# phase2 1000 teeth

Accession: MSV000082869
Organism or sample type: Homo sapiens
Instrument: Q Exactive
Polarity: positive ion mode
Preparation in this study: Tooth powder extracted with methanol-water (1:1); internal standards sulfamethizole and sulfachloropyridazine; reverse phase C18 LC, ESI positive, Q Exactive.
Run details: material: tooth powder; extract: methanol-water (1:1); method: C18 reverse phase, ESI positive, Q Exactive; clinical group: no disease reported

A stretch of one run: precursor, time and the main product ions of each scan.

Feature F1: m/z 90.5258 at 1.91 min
[79.018,100]; [88.023,56]; [76.515,31]; [85.520,4]; [90.526,3]; [79.520,3]

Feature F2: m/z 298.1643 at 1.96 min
[298.167,100]; [152.107,95]; [194.117,55]; [86.097,37]; [134.096,37]; [101.060,30]
[131.070,23]; [254.116,17]; [280.153,16]; [224.129,13]; [216.123,13]; [83.049,13]
[149.084,11]; [150.091,11]

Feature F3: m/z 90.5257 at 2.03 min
[79.018,100]; [88.023,43]; [76.888,3]

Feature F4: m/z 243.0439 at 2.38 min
[197.012,100]; [215.023,36]; [179.001,12]; [220.028,7]; [197.128,4]; [139.021,2]

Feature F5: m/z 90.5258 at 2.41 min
[79.018,100]; [88.023,49]; [80.029,5]

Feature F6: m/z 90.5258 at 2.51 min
[79.018,100]; [88.023,59]

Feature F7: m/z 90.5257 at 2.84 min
[79.018,100]; [88.023,55]

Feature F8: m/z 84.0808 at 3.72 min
[84.044,100]; [84.081,53]

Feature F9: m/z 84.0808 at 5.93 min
[84.044,100]; [84.081,95]; [84.055,30]; [84.064,16]; [83.974,4]

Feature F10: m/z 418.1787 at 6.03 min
[135.080,100]; [203.107,47]; [239.083,20]; [418.178,5]

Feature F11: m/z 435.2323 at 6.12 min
[367.246,100]; [90.977,17]; [387.322,13]; [394.009,5]; [203.106,4]; [204.111,4]
[201.148,2]; [81.070,2]

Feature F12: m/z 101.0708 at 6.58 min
[101.071,100]; [101.035,18]; [101.079,13]; [101.107,5]; [101.116,4]

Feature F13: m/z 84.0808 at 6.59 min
[84.044,100]; [84.081,45]; [84.056,24]

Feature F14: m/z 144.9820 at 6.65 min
[121.966,100]; [100.112,14]; [103.956,12]; [144.982,8]

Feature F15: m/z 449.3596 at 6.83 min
[381.298,100]; [90.975,47]; [449.361,39]; [90.981,8]; [403.281,2]; [329.242,2]

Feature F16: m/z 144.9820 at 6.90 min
[121.966,100]; [100.112,14]; [103.956,13]; [144.982,7]

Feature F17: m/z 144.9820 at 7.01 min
[121.966,100]; [100.112,19]; [103.956,12]; [144.982,7]

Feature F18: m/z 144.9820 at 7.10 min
[121.966,100]; [100.112,16]; [103.956,13]; [144.982,7]

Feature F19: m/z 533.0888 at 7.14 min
[197.942,100]; [215.953,79]; [533.089,70]; [274.981,33]; [154.078,24]; [214.945,11]
[147.080,11]; [181.068,11]; [455.042,7]; [119.086,7]; [232.956,7]; [353.028,6]
[272.965,5]; [172.919,4]

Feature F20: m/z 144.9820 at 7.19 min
[121.966,100]; [103.956,12]; [100.112,12]; [144.982,7]

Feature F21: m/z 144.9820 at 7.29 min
[121.966,100]; [103.956,13]; [100.112,12]; [144.982,7]

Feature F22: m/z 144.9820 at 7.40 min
[121.966,100]; [103.956,13]; [100.112,12]; [144.982,8]

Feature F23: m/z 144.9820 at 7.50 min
[121.966,100]; [103.956,12]; [100.112,10]; [144.982,8]

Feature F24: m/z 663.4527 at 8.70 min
[495.265,100]; [439.203,70]; [383.140,48]; [551.328,35]; [327.077,28]; [607.392,21]
[663.451,5]; [251.046,2]; [147.116,2]

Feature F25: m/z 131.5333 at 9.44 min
[88.004,100]; [97.010,69]; [115.964,33]; [121.966,17]; [90.977,15]; [86.096,5]
[86.060,3]; [111.020,2]

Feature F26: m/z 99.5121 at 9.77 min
[88.004,100]; [97.009,56]; [83.085,6]; [82.065,5]

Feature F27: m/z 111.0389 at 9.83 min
[88.004,100]; [87.004,50]; [97.009,45]; [79.018,6]; [77.999,5]; [90.948,5]
[99.013,5]; [96.009,3]; [108.958,2]

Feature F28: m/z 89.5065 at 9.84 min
[87.004,100]; [77.999,9]

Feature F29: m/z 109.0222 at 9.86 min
[86.006,100]; [95.012,10]; [77.001,9]; [88.952,4]

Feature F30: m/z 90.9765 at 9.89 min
[79.018,100]; [88.023,23]; [88.004,18]; [89.002,4]

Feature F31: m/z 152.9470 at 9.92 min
[111.968,100]; [129.979,49]; [89.002,43]; [98.007,32]; [100.014,27]; [88.952,19]
[117.959,17]; [88.004,14]; [112.018,11]; [130.017,10]; [135.970,9]; [102.022,6]
[79.997,6]; [115.964,6]
